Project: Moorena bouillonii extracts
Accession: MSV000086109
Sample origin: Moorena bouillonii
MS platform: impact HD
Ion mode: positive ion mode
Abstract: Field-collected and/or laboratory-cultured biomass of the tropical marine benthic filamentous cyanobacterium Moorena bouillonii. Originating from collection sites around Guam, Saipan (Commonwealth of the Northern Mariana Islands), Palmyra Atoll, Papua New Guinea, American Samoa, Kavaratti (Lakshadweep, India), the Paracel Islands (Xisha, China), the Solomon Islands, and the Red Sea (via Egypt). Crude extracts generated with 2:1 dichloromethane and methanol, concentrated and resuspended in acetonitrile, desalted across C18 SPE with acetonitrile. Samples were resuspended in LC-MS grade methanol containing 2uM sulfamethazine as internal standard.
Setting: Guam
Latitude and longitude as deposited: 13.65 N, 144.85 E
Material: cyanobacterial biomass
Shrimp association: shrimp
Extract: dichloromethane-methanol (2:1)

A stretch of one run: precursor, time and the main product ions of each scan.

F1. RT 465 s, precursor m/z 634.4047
210.132 (16), 225.057 (39), 232.115 (6), 239.073 (8), 352.165 (41), 353.169 (7), 366.181 (11), 479.271 (24), 480.273 (5), 591.438 (5), 593.275 (5), 631.495 (5), 631.548 (5), 634.404 (100)

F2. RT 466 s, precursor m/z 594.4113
210.132 (100), 211.135 (14), 224.148 (19), 225.152 (4)

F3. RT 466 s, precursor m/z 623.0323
289.933 (6), 331.944 (7), 351.955 (6), 393.963 (17), 413.973 (7), 415.973 (7), 455.981 (17), 457.979 (6), 475.992 (23), 477.984 (36), 540.005 (81), 541.005 (9), 558.017 (26), 623.031 (100)

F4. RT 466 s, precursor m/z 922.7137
210.131 (100), 211.135 (14), 224.147 (13), 609.269 (4), 919.567 (6), 920.567 (5)

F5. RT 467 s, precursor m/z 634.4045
210.131 (12), 225.059 (32), 226.061 (6), 239.075 (11), 352.165 (46), 353.172 (6), 377.236 (5), 479.268 (26), 480.270 (7), 593.276 (6), 609.451 (7), 631.483 (8), 632.488 (5), 634.403 (100)

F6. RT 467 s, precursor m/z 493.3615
100.083 (13), 113.034 (22), 146.094 (12), 187.126 (6), 236.184 (40), 251.108 (6), 254.198 (83), 255.201 (16), 335.298 (6), 363.296 (10), 381.303 (100), 382.307 (31), 490.444 (8), 493.362 (7)

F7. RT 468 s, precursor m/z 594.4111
210.132 (100), 211.135 (13), 224.148 (14)

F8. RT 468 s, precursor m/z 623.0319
289.935 (5), 331.945 (9), 351.952 (5), 393.966 (14), 413.968 (11), 415.966 (12), 455.983 (13), 457.981 (5), 475.988 (18), 477.985 (27), 540.003 (82), 541.008 (8), 558.015 (24), 623.031 (100)

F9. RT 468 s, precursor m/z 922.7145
210.131 (100), 211.134 (15), 224.149 (7), 476.216 (6), 609.275 (7), 622.276 (5), 919.567 (12), 920.561 (7)

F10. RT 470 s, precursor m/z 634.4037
210.132 (12), 225.056 (37), 226.065 (4), 239.074 (8), 352.164 (35), 353.168 (5), 366.178 (7), 479.270 (24), 480.276 (9), 593.275 (4), 609.441 (5), 631.524 (8), 632.575 (5), 634.402 (100)

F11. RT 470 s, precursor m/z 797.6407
152.043 (4), 210.131 (5), 276.178 (5), 374.225 (4), 381.302 (4), 390.253 (3), 403.292 (8), 668.556 (2), 670.537 (17), 671.541 (7), 672.540 (2), 794.614 (3), 795.626 (9), 797.641 (100)

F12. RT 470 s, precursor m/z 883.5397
531.236 (10), 549.247 (9), 559.233 (8), 591.259 (100), 592.263 (32), 593.273 (18), 605.241 (7), 606.245 (7), 607.254 (26), 608.262 (26), 609.270 (57), 610.272 (17), 869.561 (11), 883.541 (19)

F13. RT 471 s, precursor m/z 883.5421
531.238 (11), 549.247 (9), 559.233 (9), 591.259 (100), 592.264 (33), 593.273 (21), 605.238 (7), 606.245 (7), 607.255 (30), 608.260 (27), 609.270 (57), 610.274 (13), 869.561 (11), 883.541 (24)

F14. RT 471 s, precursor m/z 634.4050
210.130 (14), 225.058 (38), 232.115 (7), 239.075 (10), 352.167 (43), 353.169 (12), 366.180 (8), 479.269 (29), 480.277 (6), 593.281 (7), 631.485 (10), 632.500 (6), 632.537 (7), 634.404 (100)

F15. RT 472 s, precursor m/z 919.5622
210.132 (48), 475.206 (16), 476.219 (22), 531.234 (16), 536.243 (20), 551.261 (12), 591.260 (15), 593.281 (11), 622.278 (33), 623.279 (19), 639.280 (14), 677.294 (13), 917.581 (20), 919.563 (100)

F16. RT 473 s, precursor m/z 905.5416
567.215 (42), 568.219 (18), 569.213 (12), 591.259 (20), 592.263 (16), 623.281 (9), 625.265 (11), 626.229 (24), 627.236 (100), 628.239 (42), 629.236 (33), 630.240 (12), 903.569 (19), 905.540 (68)

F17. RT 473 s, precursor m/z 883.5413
531.237 (10), 549.247 (10), 559.231 (8), 591.259 (100), 592.264 (34), 593.274 (17), 605.238 (13), 606.245 (7), 607.254 (15), 608.263 (20), 609.269 (58), 610.274 (15), 869.562 (9), 883.541 (28)

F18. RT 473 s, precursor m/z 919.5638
210.131 (25), 476.218 (43), 536.241 (28), 551.266 (20), 591.261 (42), 592.262 (21), 607.255 (25), 622.279 (46), 623.279 (23), 639.280 (25), 651.281 (21), 677.298 (29), 917.583 (42), 919.562 (100)

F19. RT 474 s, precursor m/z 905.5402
210.132 (16), 567.216 (46), 568.219 (11), 569.215 (18), 591.256 (9), 625.270 (8), 626.231 (33), 627.237 (100), 628.237 (40), 629.232 (36), 630.239 (8), 902.588 (8), 903.568 (28), 905.539 (69)

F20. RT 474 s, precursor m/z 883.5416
531.238 (13), 533.252 (7), 549.247 (9), 559.233 (9), 591.260 (100), 592.265 (35), 593.275 (21), 594.280 (6), 605.241 (9), 608.262 (19), 609.270 (63), 610.273 (17), 869.560 (10), 883.542 (27)

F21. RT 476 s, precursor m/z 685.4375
164.086 (2), 248.113 (5), 276.111 (6), 277.114 (1), 297.269 (1), 311.283 (4), 312.287 (1), 403.215 (4), 404.219 (1), 682.576 (1), 682.638 (1), 683.515 (1), 683.614 (3), 685.436 (100)

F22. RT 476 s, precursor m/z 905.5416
210.132 (20), 567.215 (48), 568.219 (11), 569.215 (14), 625.270 (11), 626.230 (31), 627.237 (100), 628.239 (45), 629.235 (37), 630.241 (13), 902.550 (9), 902.600 (9), 903.568 (26), 905.540 (60)

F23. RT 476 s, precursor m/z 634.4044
156.117 (7), 210.131 (11), 225.057 (39), 232.115 (6), 239.074 (13), 352.164 (45), 353.165 (7), 366.179 (6), 479.268 (29), 480.275 (11), 593.277 (5), 631.485 (9), 632.528 (8), 634.405 (100)

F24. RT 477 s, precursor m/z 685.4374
164.085 (1), 248.115 (5), 276.110 (4), 277.113 (1), 297.269 (1), 311.283 (2), 403.217 (3), 530.320 (1), 609.395 (1), 682.569 (1), 682.638 (1), 683.525 (1), 683.607 (1), 685.437 (100)

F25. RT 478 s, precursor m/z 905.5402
210.131 (45), 567.216 (40), 568.221 (17), 569.214 (15), 593.277 (9), 625.263 (13), 626.229 (29), 627.236 (100), 628.236 (39), 629.233 (40), 630.237 (11), 902.569 (9), 903.564 (29), 905.540 (67)

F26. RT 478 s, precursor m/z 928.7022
262.130 (6), 362.184 (3), 489.294 (3), 573.205 (3), 574.203 (2), 616.390 (8), 617.392 (2), 623.255 (2), 649.196 (4), 650.201 (3), 655.277 (3), 926.577 (2), 926.683 (27), 928.699 (100)

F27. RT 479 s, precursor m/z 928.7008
210.134 (2), 262.129 (8), 362.191 (2), 489.290 (3), 573.207 (3), 574.203 (2), 616.396 (8), 617.391 (4), 623.248 (3), 649.205 (2), 655.278 (5), 926.564 (3), 926.685 (49), 928.703 (100)

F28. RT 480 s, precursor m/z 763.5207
101.042 (100), 102.043 (5)

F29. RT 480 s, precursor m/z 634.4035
210.131 (19), 225.057 (52), 232.115 (8), 239.075 (7), 295.140 (4), 352.164 (47), 353.170 (8), 479.267 (27), 480.269 (4), 593.282 (5), 631.528 (9), 632.524 (5), 632.614 (4), 634.405 (100)

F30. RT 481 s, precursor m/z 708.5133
90.061 (10), 439.201 (12), 495.263 (80), 496.264 (19), 551.328 (75), 552.333 (31), 607.391 (100), 608.394 (44), 609.395 (9), 663.454 (70), 664.457 (41), 665.458 (11), 676.507 (8), 706.365 (31)

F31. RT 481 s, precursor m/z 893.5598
539.239 (100), 540.241 (38), 541.245 (8), 615.258 (22), 616.261 (6), 893.555 (23)

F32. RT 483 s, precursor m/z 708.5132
439.197 (17), 495.263 (100), 496.267 (25), 497.271 (11), 551.328 (85), 552.331 (34), 553.334 (9), 607.390 (99), 608.393 (54), 609.397 (10), 663.456 (72), 664.458 (43), 665.460 (18), 706.364 (30)

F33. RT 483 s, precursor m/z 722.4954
495.262 (17), 496.267 (7), 551.326 (19), 552.330 (7), 607.393 (16), 608.393 (9), 663.456 (11), 664.457 (5), 685.437 (100), 686.440 (33)

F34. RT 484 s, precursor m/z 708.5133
90.061 (6), 439.200 (12), 495.264 (83), 496.266 (27), 497.271 (8), 551.329 (100), 552.329 (35), 607.390 (75), 608.396 (32), 663.454 (52), 664.456 (30), 665.459 (8), 706.359 (24), 706.494 (6)

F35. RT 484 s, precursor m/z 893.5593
539.241 (100), 540.242 (35), 541.250 (9), 610.268 (6), 614.247 (5), 615.259 (17), 616.261 (10), 893.558 (27)

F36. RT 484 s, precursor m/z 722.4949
495.263 (18), 496.265 (6), 551.327 (19), 552.328 (7), 607.390 (15), 608.396 (6), 663.454 (11), 664.455 (5), 685.437 (100), 686.441 (29)

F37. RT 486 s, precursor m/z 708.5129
439.200 (14), 453.294 (11), 495.261 (97), 496.270 (36), 551.328 (100), 552.330 (38), 553.335 (11), 607.391 (81), 608.396 (45), 609.397 (13), 663.456 (74), 664.458 (39), 665.461 (13), 706.364 (37)

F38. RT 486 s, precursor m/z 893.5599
539.239 (100), 540.243 (45), 541.244 (7), 583.231 (4), 615.258 (22), 616.262 (8), 893.559 (29)

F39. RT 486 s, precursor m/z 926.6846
262.127 (3), 263.135 (2), 362.185 (2), 363.188 (1), 489.284 (1), 572.424 (2), 616.396 (12), 617.399 (4), 651.301 (1), 683.280 (2), 684.293 (1), 923.528 (2), 924.551 (1), 926.685 (100)

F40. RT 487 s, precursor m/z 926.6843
210.134 (1), 262.130 (8), 263.128 (2), 362.185 (3), 489.290 (3), 591.252 (1), 616.398 (17), 617.393 (4), 650.296 (2), 651.309 (1), 683.283 (1), 923.533 (2), 924.586 (1), 926.685 (100)

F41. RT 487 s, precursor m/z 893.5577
539.240 (100), 540.242 (39), 541.247 (8), 610.274 (5), 615.257 (22), 616.261 (9), 893.558 (31)

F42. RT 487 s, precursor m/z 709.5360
434.255 (2), 439.201 (3), 453.295 (6), 495.263 (7), 496.268 (3), 551.324 (8), 552.333 (2), 607.389 (7), 608.397 (4), 663.455 (5), 664.457 (3), 706.363 (5), 707.369 (3), 709.539 (100)

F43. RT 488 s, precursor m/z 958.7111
262.128 (5), 362.185 (2), 489.291 (2), 490.291 (1), 540.250 (1), 616.394 (13), 617.395 (5), 632.391 (1), 634.401 (1), 648.431 (2), 649.425 (1), 894.579 (1), 956.683 (1), 958.713 (100)

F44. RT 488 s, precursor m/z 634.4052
210.134 (14), 225.057 (37), 226.061 (5), 232.114 (6), 239.076 (7), 352.165 (39), 353.167 (11), 366.179 (11), 479.268 (27), 480.274 (7), 571.503 (3), 631.530 (6), 632.538 (4), 634.405 (100)

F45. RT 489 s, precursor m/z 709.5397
90.061 (2), 434.253 (1), 453.293 (6), 495.261 (2), 551.329 (2), 552.327 (1), 597.445 (1), 607.385 (2), 706.365 (3), 706.614 (1), 707.370 (4), 707.525 (1), 707.562 (1), 709.540 (100)

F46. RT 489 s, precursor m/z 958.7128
210.133 (1), 262.130 (6), 263.132 (1), 362.188 (3), 489.291 (2), 539.257 (1), 616.395 (20), 617.397 (6), 618.403 (2), 634.407 (2), 648.426 (2), 956.696 (2), 958.712 (100)

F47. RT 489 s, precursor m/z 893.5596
539.240 (100), 540.243 (35), 541.244 (6), 583.232 (4), 611.278 (5), 615.258 (22), 616.261 (8), 893.557 (28)

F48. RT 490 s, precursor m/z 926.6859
262.131 (5), 263.133 (2), 362.188 (4), 489.290 (3), 490.295 (2), 572.430 (2), 616.393 (14), 617.405 (3), 618.395 (2), 649.303 (1), 650.316 (1), 683.287 (2), 923.533 (2), 926.686 (100)

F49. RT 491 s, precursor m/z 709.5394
90.061 (2), 201.147 (1), 311.284 (2), 434.259 (1), 453.289 (4), 454.295 (2), 597.451 (1), 622.340 (1), 706.365 (4), 706.504 (1), 707.365 (3), 707.470 (1), 707.507 (1), 709.539 (100)

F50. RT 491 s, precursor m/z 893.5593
539.240 (100), 540.244 (38), 541.246 (6), 615.258 (20), 616.261 (8), 893.560 (25)

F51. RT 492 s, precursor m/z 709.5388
90.062 (2), 105.041 (1), 117.042 (1), 311.281 (1), 434.203 (1), 453.294 (6), 454.296 (1), 597.455 (1), 636.384 (1), 706.361 (3), 706.532 (1), 707.365 (2), 707.505 (1), 709.539 (100)

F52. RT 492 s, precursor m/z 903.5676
515.243 (18), 520.243 (39), 575.265 (45), 576.269 (19), 604.265 (20), 606.282 (33), 607.283 (18), 627.235 (24), 661.301 (72), 662.306 (25), 885.552 (15), 886.563 (19), 901.552 (42), 903.567 (100)

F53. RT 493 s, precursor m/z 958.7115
210.132 (2), 262.126 (4), 263.129 (1), 362.183 (2), 489.289 (2), 539.246 (1), 616.391 (18), 617.396 (6), 618.403 (2), 632.384 (1), 634.410 (1), 648.423 (3), 956.687 (1), 958.709 (100)

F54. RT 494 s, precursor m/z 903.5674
519.235 (11), 520.243 (32), 575.263 (35), 576.267 (14), 604.264 (16), 606.284 (32), 607.285 (17), 627.241 (13), 661.302 (35), 662.310 (18), 885.552 (12), 886.564 (18), 901.555 (31), 903.565 (100)

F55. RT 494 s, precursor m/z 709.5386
90.061 (9), 105.042 (3), 117.045 (5), 405.280 (3), 434.199 (4), 453.299 (3), 623.349 (4), 663.452 (4), 706.366 (13), 706.577 (6), 707.365 (12), 707.531 (5), 707.608 (3), 709.540 (100)

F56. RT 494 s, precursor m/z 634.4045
210.132 (13), 224.147 (3), 225.057 (38), 226.061 (4), 232.116 (4), 239.074 (13), 352.166 (42), 353.170 (7), 366.180 (11), 479.268 (30), 480.276 (6), 563.467 (3), 631.575 (4), 634.404 (100)

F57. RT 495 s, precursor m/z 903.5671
460.221 (15), 492.249 (16), 519.236 (21), 520.244 (67), 521.247 (23), 575.264 (38), 593.275 (17), 606.282 (58), 607.285 (28), 661.303 (31), 662.305 (15), 886.560 (25), 901.555 (22), 903.567 (100)

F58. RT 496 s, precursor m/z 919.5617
536.241 (11), 563.264 (17), 578.285 (31), 579.290 (14), 591.260 (39), 592.263 (13), 604.266 (11), 622.280 (24), 625.222 (16), 643.238 (12), 901.548 (19), 902.556 (18), 917.541 (14), 919.563 (100)

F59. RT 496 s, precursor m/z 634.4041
156.116 (4), 210.130 (18), 225.056 (34), 226.060 (6), 232.116 (6), 239.074 (8), 352.165 (36), 353.172 (6), 366.181 (5), 479.267 (33), 480.275 (7), 631.522 (4), 632.594 (6), 634.404 (100)

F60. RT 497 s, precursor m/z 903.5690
460.221 (12), 492.249 (13), 519.235 (17), 520.244 (56), 521.249 (22), 548.276 (10), 575.262 (14), 593.275 (11), 606.283 (53), 607.287 (24), 886.562 (16), 887.570 (11), 901.550 (12), 903.566 (100)

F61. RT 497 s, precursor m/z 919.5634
506.265 (13), 518.229 (15), 535.233 (12), 563.264 (13), 578.289 (24), 591.258 (38), 592.265 (16), 622.276 (26), 625.221 (21), 643.233 (17), 901.547 (24), 902.558 (18), 917.579 (12), 919.561 (100)

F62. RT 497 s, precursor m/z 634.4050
156.114 (4), 210.134 (12), 225.057 (35), 226.058 (4), 232.114 (6), 239.075 (10), 352.166 (32), 353.164 (11), 366.180 (9), 479.266 (24), 480.272 (9), 631.529 (5), 632.523 (4), 634.403 (100)

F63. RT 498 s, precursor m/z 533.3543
263.149 (56), 264.062 (5), 264.153 (9), 390.255 (100), 391.261 (22), 530.372 (8), 531.380 (13), 533.359 (8)

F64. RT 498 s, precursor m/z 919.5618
518.227 (13), 563.265 (15), 578.290 (25), 589.240 (13), 591.260 (54), 592.262 (27), 622.279 (26), 625.221 (25), 643.232 (24), 677.295 (14), 901.556 (16), 902.559 (18), 917.573 (12), 919.563 (100)

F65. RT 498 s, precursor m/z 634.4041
124.997 (4), 156.119 (3), 210.133 (13), 225.057 (40), 232.118 (4), 239.076 (10), 352.166 (43), 353.166 (6), 366.180 (9), 479.268 (35), 480.270 (4), 631.511 (4), 632.600 (4), 634.405 (100)

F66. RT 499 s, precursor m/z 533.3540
263.150 (41), 264.067 (11), 264.151 (10), 276.114 (4), 299.294 (4), 390.255 (100), 391.256 (25), 530.369 (5), 531.368 (12)

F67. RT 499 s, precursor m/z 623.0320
331.943 (8), 351.956 (10), 393.966 (20), 413.967 (11), 415.968 (10), 455.982 (19), 475.990 (16), 477.985 (36), 540.003 (89), 541.009 (13), 558.012 (27), 620.392 (10), 620.574 (14), 623.032 (100)

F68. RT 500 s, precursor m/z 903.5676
460.222 (16), 492.248 (17), 519.236 (22), 520.244 (67), 521.248 (23), 548.274 (10), 575.264 (16), 593.275 (9), 606.283 (58), 607.286 (22), 635.285 (11), 886.562 (17), 887.564 (11), 903.567 (100)

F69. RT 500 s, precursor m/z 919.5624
563.270 (19), 578.286 (35), 579.290 (14), 589.241 (15), 591.261 (61), 592.264 (20), 622.279 (22), 625.219 (48), 643.234 (26), 644.233 (14), 677.301 (23), 901.553 (17), 902.548 (16), 919.564 (100)

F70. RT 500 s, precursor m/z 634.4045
156.116 (7), 210.130 (18), 224.149 (4), 225.058 (45), 232.117 (6), 239.072 (13), 352.165 (29), 353.170 (11), 366.181 (13), 479.268 (27), 480.272 (13), 632.533 (9), 632.599 (4), 634.403 (100)

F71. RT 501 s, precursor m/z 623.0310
351.953 (12), 353.947 (9), 393.966 (19), 413.971 (22), 415.967 (9), 455.980 (16), 475.985 (18), 477.988 (30), 540.003 (82), 541.010 (12), 558.009 (29), 619.572 (13), 620.389 (11), 623.032 (100)

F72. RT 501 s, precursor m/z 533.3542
263.148 (43), 264.067 (4), 266.063 (5), 390.253 (100), 391.257 (23), 392.259 (6), 530.369 (5), 531.382 (12), 531.494 (5)

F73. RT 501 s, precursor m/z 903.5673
460.222 (17), 492.250 (19), 519.237 (24), 520.245 (77), 521.248 (26), 548.274 (13), 575.264 (19), 593.277 (11), 606.284 (69), 607.287 (28), 661.305 (13), 886.563 (22), 887.567 (11), 903.567 (100)

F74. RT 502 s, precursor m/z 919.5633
531.237 (13), 578.294 (15), 589.241 (16), 591.262 (77), 592.264 (28), 622.274 (16), 625.221 (34), 643.232 (18), 659.287 (14), 677.297 (40), 678.302 (14), 901.544 (15), 902.562 (14), 919.563 (100)

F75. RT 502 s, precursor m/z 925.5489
542.223 (36), 543.233 (23), 597.248 (26), 625.221 (35), 627.223 (40), 627.255 (35), 628.261 (48), 629.271 (24), 643.229 (28), 644.238 (24), 645.237 (33), 907.540 (35), 908.545 (23), 925.549 (100)

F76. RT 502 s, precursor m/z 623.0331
289.932 (10), 331.947 (10), 351.949 (10), 393.963 (20), 413.973 (15), 415.963 (10), 455.984 (15), 475.991 (20), 477.988 (28), 540.006 (100), 541.009 (12), 558.012 (26), 620.565 (12), 623.032 (96)

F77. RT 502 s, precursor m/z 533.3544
263.149 (26), 264.067 (7), 264.154 (9), 390.255 (100), 391.259 (27), 392.264 (4), 460.294 (5), 530.363 (4), 530.464 (5), 531.381 (8)

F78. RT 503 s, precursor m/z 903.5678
460.221 (14), 492.250 (17), 519.237 (22), 520.244 (69), 521.247 (21), 548.276 (12), 575.265 (23), 593.273 (12), 606.284 (61), 607.288 (26), 635.288 (12), 661.304 (22), 886.565 (18), 903.568 (100)

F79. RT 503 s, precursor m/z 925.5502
515.348 (16), 542.226 (31), 597.250 (20), 625.220 (18), 626.226 (15), 627.222 (24), 627.257 (22), 628.263 (38), 629.265 (15), 643.230 (16), 645.238 (28), 907.544 (32), 908.543 (23), 925.545 (100)

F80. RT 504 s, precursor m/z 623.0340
331.945 (13), 393.963 (20), 413.969 (15), 415.967 (14), 455.981 (26), 475.991 (19), 477.987 (42), 540.003 (88), 541.009 (13), 558.014 (14), 619.574 (10), 620.399 (11), 620.566 (9), 623.032 (100)

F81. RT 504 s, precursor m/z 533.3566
193.064 (5), 263.148 (43), 266.054 (4), 390.255 (100), 391.258 (27), 530.453 (5), 531.354 (8), 533.358 (9)

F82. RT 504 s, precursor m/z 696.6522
311.284 (100), 312.288 (25), 693.564 (9), 694.573 (8), 696.650 (30)

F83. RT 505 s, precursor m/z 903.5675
460.222 (14), 492.250 (16), 519.238 (19), 520.244 (60), 521.248 (19), 548.276 (10), 575.264 (27), 576.267 (10), 606.283 (54), 607.287 (21), 661.303 (23), 662.306 (10), 886.564 (17), 903.567 (100)

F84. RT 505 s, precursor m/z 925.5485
515.341 (16), 527.198 (18), 539.237 (18), 542.230 (53), 543.231 (17), 597.245 (24), 625.225 (16), 627.255 (36), 628.266 (59), 683.282 (25), 684.286 (15), 907.538 (33), 908.547 (37), 925.549 (100)

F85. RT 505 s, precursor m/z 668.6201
283.251 (97), 284.253 (20), 311.284 (100), 312.289 (28), 313.291 (7), 430.314 (6), 665.460 (9), 666.511 (8), 666.656 (7), 668.621 (34)

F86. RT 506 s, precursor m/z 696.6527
309.267 (5), 311.285 (100), 312.286 (16), 693.565 (11), 694.567 (9), 696.656 (18)

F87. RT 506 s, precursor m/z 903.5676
460.221 (14), 492.249 (16), 519.237 (20), 520.244 (64), 521.247 (21), 548.276 (13), 575.264 (25), 576.268 (11), 606.284 (57), 607.286 (25), 661.303 (26), 662.306 (11), 886.565 (18), 903.567 (100)

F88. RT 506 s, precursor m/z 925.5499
542.225 (58), 543.227 (19), 551.242 (13), 597.247 (36), 625.224 (14), 626.228 (18), 627.215 (18), 627.261 (43), 628.261 (55), 629.269 (19), 683.286 (36), 907.539 (46), 908.543 (30), 925.553 (100)

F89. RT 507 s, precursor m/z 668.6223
283.251 (90), 284.255 (18), 311.284 (100), 312.287 (42), 430.320 (8), 665.459 (6), 665.520 (7), 665.575 (6), 666.488 (6), 666.529 (10), 666.588 (5), 668.619 (33)

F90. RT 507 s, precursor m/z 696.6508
311.285 (100), 312.288 (14), 693.563 (13), 694.555 (10), 696.658 (25)

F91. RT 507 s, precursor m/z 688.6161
324.308 (4), 359.025 (6), 361.022 (5), 406.318 (5), 429.078 (5), 430.086 (5), 431.088 (6), 600.526 (8), 685.465 (7), 685.614 (7), 685.668 (8), 686.438 (6), 686.606 (17), 688.616 (100)
